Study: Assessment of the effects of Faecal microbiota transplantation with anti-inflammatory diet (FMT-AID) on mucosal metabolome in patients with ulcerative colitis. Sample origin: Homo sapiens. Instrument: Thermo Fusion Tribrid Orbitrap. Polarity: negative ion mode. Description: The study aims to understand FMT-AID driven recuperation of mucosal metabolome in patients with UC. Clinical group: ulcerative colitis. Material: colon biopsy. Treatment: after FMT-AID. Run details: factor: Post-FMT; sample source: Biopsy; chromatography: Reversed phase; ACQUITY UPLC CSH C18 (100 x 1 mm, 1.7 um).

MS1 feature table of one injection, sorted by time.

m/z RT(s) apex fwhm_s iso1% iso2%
325.0895 140 1.1e4 9 - -
171.1028 140 1.1e4 23 - -
410.0666 140 1.1e4 7 - -
358.1046 140 1.0e4 7 - -
129.9758 142 1.5e5 47 - -
88.0404 142 1.4e5 14 - -
161.0456 142 1.2e5 12 - -
198.0386 142 1.0e5 16 - -
191.9465 142 7.3e4 42 - -
201.9063 142 6.7e4 53 - -
231.0203 142 5.9e4 18 - -
319.0367 142 4.8e4 16 - -
215.0288 142 4.6e4 14 - -
326.9818 142 4.5e4 18 - -
412.0713 142 3.9e4 14 - -
264.9816 142 3.8e4 16 - -
431.0957 142 3.0e4 14 - -
344.0061 142 3.0e4 18 - -
292.0006 142 2.9e4 18 - -
338.0064 142 2.9e4 16 - -
198.0750 142 2.7e4 16 - -
404.1101 142 2.4e4 10 - -
174.0021 142 2.2e4 30 - -
353.0793 142 2.1e4 12 - -
438.9862 142 2.0e4 17 - -
380.0982 142 1.8e4 10 - -
230.0127 142 1.7e4 10 - -
448.0872 142 1.6e4 47 - -
274.0231 142 1.4e4 10 - -
375.0267 142 1.4e4 10 - -
491.0833 142 1.3e4 10 - -
145.0619 142 1.2e4 19 - -
587.0312 142 1.2e4 9 - -
328.0335 142 1.2e4 9 - -
250.0008 142 1.1e4 7 - -
151.0400 142 1.1e4 16 - -
164.9570 143 1.2e5 113 - -
126.9051 143 1.0e5 63 - -
161.9137 143 6.9e4 24 - -
181.9379 143 6.9e4 48 - -
389.0037 143 5.9e4 19 - -
103.9202 143 5.6e4 106 - -
131.0543 143 5.5e4 14 - -
105.0173 143 4.6e4 42 - -
324.9929 143 3.6e4 17 - -
175.0249 143 3.4e4 12 - -
360.0636 143 3.1e4 10 - -
346.9410 143 2.9e4 19 - -
456.9914 143 2.9e4 16 - -
285.0318 143 2.7e4 14 - -
292.9266 143 2.3e4 12 - -
238.9131 143 2.2e4 54 - -
437.9440 143 2.1e4 21 - -
346.0062 143 2.1e4 21 - -
273.0152 143 1.9e4 14 - -
188.0097 143 1.8e4 12 - -
391.0225 143 1.5e4 9 - -
128.0717 143 1.5e4 19 - -
141.9125 143 1.4e4 10 - -
148.9702 143 1.4e4 10 - -
254.9527 143 1.4e4 7 - -
248.9223 143 1.4e4 21 - -
175.9688 143 1.3e4 30 - -
96.9619 143 1.3e4 28 - -
480.0493 143 1.2e4 9 - -
217.0832 143 1.2e4 9 - -
327.9901 143 1.2e4 12 - -
129.0556 145 1.2e5 312 - -
199.9815 145 8.5e4 26 - -
326.9725 145 6.4e4 19 - -
342.9981 145 3.4e4 19 - -
229.9765 145 2.7e4 14 - -
367.1007 145 2.6e4 16 - -
290.9295 145 2.4e4 14 - -
394.9602 145 2.3e4 16 - -
104.0209 145 2.3e4 35 - -
138.9875 145 2.2e4 106 - -
413.1061 145 2.2e4 37 - -
189.8582 145 1.9e4 83 - -
160.9390 145 1.6e4 68 - -
410.9858 145 1.6e4 12 - -
394.9694 145 1.2e4 10 - -
266.0263 145 1.2e4 7 - -
138.9802 145 1.1e4 12 - -
116.9295 147 1.6e5 99 - -
159.9392 147 1.5e5 89 - -
171.9470 147 9.7e4 68 - -
196.8854 147 8.8e4 147 - -
161.9357 147 7.1e4 93 13 -
127.0148 147 6.6e4 410 - -
116.9307 147 4.1e4 133 - -
159.0107 147 4.0e4 86 - -
158.9411 147 2.9e4 79 - -
142.9250 147 2.8e4 80 - -
212.9737 147 2.4e4 10 - -
274.9741 147 2.0e4 12 - -
161.8940 147 1.8e4 132 - -
244.9620 147 1.7e4 42 - -
155.0099 147 1.5e4 68 - -
408.0688 147 1.5e4 63 - -
234.9629 147 1.5e4 36 - -
214.8802 147 1.4e4 19 - -
174.0773 147 1.3e4 10 - -
99.9258 148 1.2e5 141 - -
113.9262 148 6.3e4 140 - -
204.9426 148 5.4e4 74 - -
224.9216 148 3.0e4 97 - -
203.9463 148 2.8e4 47 - -
207.9190 148 2.4e4 111 - -
131.9156 148 1.9e4 115 - -
116.9315 148 1.6e4 80 - -
187.8727 148 1.5e4 17 - -
100.9260 148 1.4e4 95 - -
283.9102 148 1.2e4 14 - -
199.8512 148 1.1e4 50 - -
182.9912 150 1.8e5 36 - -
199.8052 150 1.1e5 19 - -
153.8686 150 8.5e4 92 - -
187.8611 150 3.6e4 30 - -
172.9624 150 3.6e4 38 - -
224.8272 150 3.2e4 16 - -
214.9290 150 3.0e4 30 - -
222.8301 150 2.8e4 16 - -
122.8941 150 2.5e4 102 - -
157.8629 150 2.4e4 92 - -
234.9533 150 2.2e4 36 - -
243.8997 150 2.2e4 9 - -
209.9192 150 1.7e4 26 - -
292.9093 150 1.6e4 21 - -
242.8878 150 1.5e4 10 - -
302.8993 150 1.4e4 17 - -
212.9808 150 1.4e4 23 - -
232.8591 150 1.3e4 7 - -
252.9971 150 1.2e4 10 - -
272.9612 150 1.2e4 23 - -
237.8979 150 1.2e4 17 - -
179.8420 150 1.1e4 12 - -
255.8225 152 2.3e5 88 - -
257.8196 152 2.1e5 88 - -
195.8110 152 1.9e5 19 - -
205.8399 152 1.4e5 31 - -
207.8369 152 1.3e5 30 - -
116.9301 152 8.8e4 111 - -
143.9328 152 7.5e4 95 - -
252.9167 152 6.7e4 33 - -
155.8656 152 4.3e4 95 - -
209.8339 152 3.8e4 87 - -
277.8428 152 3.2e4 12 - -
554.1247 152 3.1e4 40 - -
223.8490 152 3.0e4 36 - -
275.8457 152 2.8e4 17 - -
309.8570 152 2.7e4 90 - -
250.9790 152 2.5e4 38 - -
201.8022 152 2.4e4 24 - -
187.9420 152 1.7e4 25 - -
247.9629 152 1.6e4 7 - -
256.8937 152 1.6e4 92 - -
335.8573 152 1.6e4 17 - -
231.8807 152 1.6e4 16 - -
254.9219 152 1.4e4 28 - -
253.8272 152 1.4e4 17 - -
295.9034 152 1.1e4 10 - -
285.8747 152 1.1e4 7 - -
259.8166 154 6.5e4 88 - -
305.9323 154 5.0e4 24 - -
185.8751 154 3.3e4 83 - -
277.9372 154 3.2e4 31 - -
229.8821 154 2.2e4 23 - -
219.8629 154 1.4e4 83 - -
299.8295 154 1.4e4 23 - -
256.8225 154 1.4e4 66 - -
301.8269 154 1.3e4 30 - -
355.9149 154 1.2e4 16 - -
207.9994 154 1.1e4 16 - -
261.8514 155 7.9e4 94 14 41
221.8519 155 2.8e4 28 - -
203.9366 155 2.6e4 89 - -
233.9032 155 1.8e4 19 - -
208.9318 155 1.7e4 92 - -
327.9143 155 1.7e4 21 - -
215.8865 155 1.5e4 21 - -
102.9333 155 1.4e4 14 - -
177.8449 155 1.2e4 10 - -
343.8677 155 1.0e4 12 - -
251.9384 155 1.0e4 21 - -
134.8648 157 3.7e4 94 - -
179.9095 157 2.3e4 75 - -
142.9364 157 1.8e4 88 - -
243.9320 157 1.8e4 31 - -
169.8338 157 1.3e4 10 - -
159.8601 157 1.1e4 9 - -
309.1029 157 1.1e4 17 - -
119.9075 159 9.4e4 90 - -
233.9471 159 3.9e4 94 - -
448.0777 159 3.0e4 75 - -
309.8800 159 2.5e4 88 - -
291.8750 159 1.9e4 83 - -
105.9359 159 1.8e4 102 - -
232.0289 159 1.5e4 10 - -
451.1028 159 1.5e4 21 - -
